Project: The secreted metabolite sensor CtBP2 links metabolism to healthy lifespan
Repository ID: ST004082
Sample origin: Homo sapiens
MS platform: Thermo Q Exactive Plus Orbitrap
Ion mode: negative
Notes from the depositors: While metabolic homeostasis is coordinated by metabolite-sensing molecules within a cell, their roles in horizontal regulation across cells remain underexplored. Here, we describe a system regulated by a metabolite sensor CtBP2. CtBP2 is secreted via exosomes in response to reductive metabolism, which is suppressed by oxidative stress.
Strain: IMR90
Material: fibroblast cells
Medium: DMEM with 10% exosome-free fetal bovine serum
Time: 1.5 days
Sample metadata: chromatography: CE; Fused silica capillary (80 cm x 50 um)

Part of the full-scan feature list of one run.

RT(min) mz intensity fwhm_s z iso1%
12.00 94.981 5.8e4 16 - -
12.00 176.936 4.3e4 4 - -
12.00 78.960 5.4e3 6 - -
12.01 730.895 1.2e4 7 - -
12.02 534.942 9.9e4 7 1 8
12.02 632.919 4.6e4 7 1 9
12.02 776.962 1.1e4 5 1 18
12.02 654.901 5.3e3 7 - -
12.03 678.984 2.0e4 5 1 15
12.03 458.947 7.2e3 7 - -
12.03 656.864 5.3e3 8 - -
12.04 436.965 1.4e5 7 1 8
12.04 259.022 3.1e4 6 1 7
12.04 556.924 6.4e3 7 - -
12.05 169.492 2.5e4 6 2 34
12.05 272.017 1.2e4 6 - -
12.05 360.970 8.8e3 7 - -
12.05 369.994 8.2e3 6 - -
12.05 241.012 6.7e3 7 - -
12.05 852.819 6.0e3 8 - -
12.06 174.041 5.2e4 6 1 8
12.06 338.999 6.5e3 4 - -
12.08 80.963 6.3e3 23 - -
12.09 108.996 3.9e4 5 - -
12.09 370.978 6.2e3 7 - -
12.10 150.978 1.7e5 3 - -
12.10 181.072 4.0e4 5 - -
12.10 76.970 2.0e4 7 - -
12.10 273.001 1.6e4 6 1 11
12.10 137.005 6.7e3 3 - -
12.11 275.017 5.8e4 5 1 10
12.11 73.029 1.3e4 45 - -
12.11 470.971 5.4e3 6 - -
12.13 221.999 7.8e4 3 1 15
12.13 108.996 4.3e4 5 - -
12.13 596.894 1.7e4 6 - -
12.13 372.994 1.3e4 5 - -
12.13 485.042 1.3e4 8 1 17
12.13 923.985 7.9e3 9 - -
12.13 151.478 7.3e3 5 2 27
12.13 194.004 7.2e3 5 - -
12.13 772.000 6.2e3 8 - -
12.13 79.957 5.1e3 4 - -
12.14 498.917 1.9e5 7 1 12
12.14 151.976 4.7e4 4 2 16
12.14 400.940 3.7e4 8 1 12
12.14 197.999 2.1e4 5 - -
12.14 158.037 2.0e4 5 1 12
12.14 76.970 1.8e4 2 - -
12.14 224.986 9.2e3 6 1 13
12.14 151.980 6.5e3 4 - -
12.14 422.922 5.2e3 6 - -
12.15 237.994 1.1e4 5 1 16
12.15 137.005 8.1e3 3 - -
12.15 478.917 5.1e3 5 - -
12.15 558.884 5.0e3 7 - -
12.16 461.489 1.4e4 7 2 29
12.16 303.963 7.2e3 6 - -
12.16 510.979 6.7e3 11 - -
12.17 194.022 8.6e3 3 - -
12.18 75.561 2.1e4 12 - -
12.19 94.981 5.8e4 13 - -
12.19 76.970 2.1e4 4 - -
12.20 272.000 6.6e4 7 1 7
12.20 194.022 1.1e4 5 - -
12.20 369.976 3.1e4 6 - -
12.21 181.072 3.7e4 10 - -
12.21 510.477 1.7e4 10 - -
12.21 467.953 1.3e4 7 - -
12.21 565.930 8.9e3 6 - -
12.21 228.010 6.9e3 8 - -
12.24 76.970 2.2e4 8 - -
12.25 98.974 9.7e3 19 - -
12.26 96.960 8.9e3 2 - -
12.27 75.561 2.2e4 10 - -
12.28 108.996 4.2e4 8 - -
12.30 108.996 4.1e4 3 - -
12.31 80.963 5.9e3 4 - -
12.32 112.040 2.8e4 4 1 5
12.32 94.981 6.2e4 6 - -
12.32 287.995 3.4e4 6 - -
12.32 190.018 3.4e4 6 1 6
12.32 145.050 5.5e3 7 - -
12.33 141.017 1.4e4 78 - -
12.33 423.161 5.3e3 76 1 22
12.34 176.936 4.7e4 12 - -
12.34 181.072 3.5e4 3 - -
12.34 385.971 1.5e4 6 - -
12.35 409.145 5.4e3 78 - -
12.37 76.970 1.9e4 3 - -
12.40 76.970 2.1e4 4 - -
12.41 75.561 2.1e4 7 - -
12.45 303.083 6.1e3 5 - -
12.45 241.012 6.7e3 8 - -
12.46 94.981 5.5e4 7 - -
12.47 96.968 7.4e3 6 - -
12.47 555.994 6.2e3 2 - -
12.50 75.561 1.9e4 2 - -
12.51 78.960 4.9e3 11 - -
12.51 108.996 3.9e4 4 - -
